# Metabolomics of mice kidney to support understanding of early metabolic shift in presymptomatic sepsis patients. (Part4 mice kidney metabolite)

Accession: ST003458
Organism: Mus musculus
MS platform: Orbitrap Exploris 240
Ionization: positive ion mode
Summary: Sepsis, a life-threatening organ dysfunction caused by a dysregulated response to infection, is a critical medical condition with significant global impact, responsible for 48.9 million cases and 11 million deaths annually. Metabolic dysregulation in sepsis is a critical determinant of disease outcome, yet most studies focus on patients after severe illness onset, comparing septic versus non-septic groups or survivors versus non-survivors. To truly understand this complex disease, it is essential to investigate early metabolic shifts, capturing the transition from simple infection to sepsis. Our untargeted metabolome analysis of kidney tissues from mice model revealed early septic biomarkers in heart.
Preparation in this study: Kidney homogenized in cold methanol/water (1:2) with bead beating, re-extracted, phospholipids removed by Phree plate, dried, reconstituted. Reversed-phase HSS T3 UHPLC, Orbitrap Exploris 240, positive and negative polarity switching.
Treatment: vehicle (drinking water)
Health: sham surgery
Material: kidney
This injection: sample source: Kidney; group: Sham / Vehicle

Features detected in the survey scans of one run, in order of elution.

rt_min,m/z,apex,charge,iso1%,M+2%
7.05,630.354,5.8e5,-,-,-
7.05,629.752,5.6e5,-,-,-
7.05,754.409,3.0e5,-,-,-
7.05,630.554,2.9e5,-,-,-
7.05,525.128,2.7e5,-,-,-
7.05,762.740,2.7e5,-,-,-
7.05,99.044,1.5e5,-,-,-
7.06,203.121,1.4e6,-,-,-
7.06,967.518,8.1e5,-,-,-
7.06,967.267,8.0e5,2,94,-
7.06,774.014,5.9e5,-,-,-
7.06,774.216,5.8e5,-,-,-
7.06,800.393,5.7e5,-,-,-
7.06,774.417,5.2e5,-,-,-
7.06,968.019,4.4e5,-,-,-
7.06,69.070,4.2e5,-,-,-
7.06,741.412,3.9e5,-,-,-
7.06,967.016,3.8e5,-,-,-
7.06,774.616,3.2e5,-,-,-
7.06,213.110,3.1e5,-,-,-
7.06,648.366,2.2e5,-,-,-
7.06,141.091,2.1e5,-,-,-
7.06,158.118,2.0e5,-,-,-
7.07,467.302,8.0e5,2,48,-
7.07,863.246,3.3e5,-,-,-
7.07,368.216,3.0e5,-,-,-
7.07,346.234,2.9e5,-,-,-
7.07,830.441,2.2e5,-,-,-
7.07,378.239,1.7e5,-,-,-
7.08,865.078,1.6e6,-,-,-
7.08,820.056,1.5e6,-,-,-
7.08,721.568,1.4e6,-,-,-
7.08,865.679,1.1e6,-,-,-
7.08,696.701,1.0e6,3,104,-
7.08,683.549,1.0e6,3,69,-
7.08,682.881,1.0e6,1,70,-
7.08,720.898,9.9e5,1,36,-
7.08,819.255,8.9e5,1,83,-
7.08,683.643,7.3e5,-,-,-
7.08,864.875,7.1e5,1,84,-
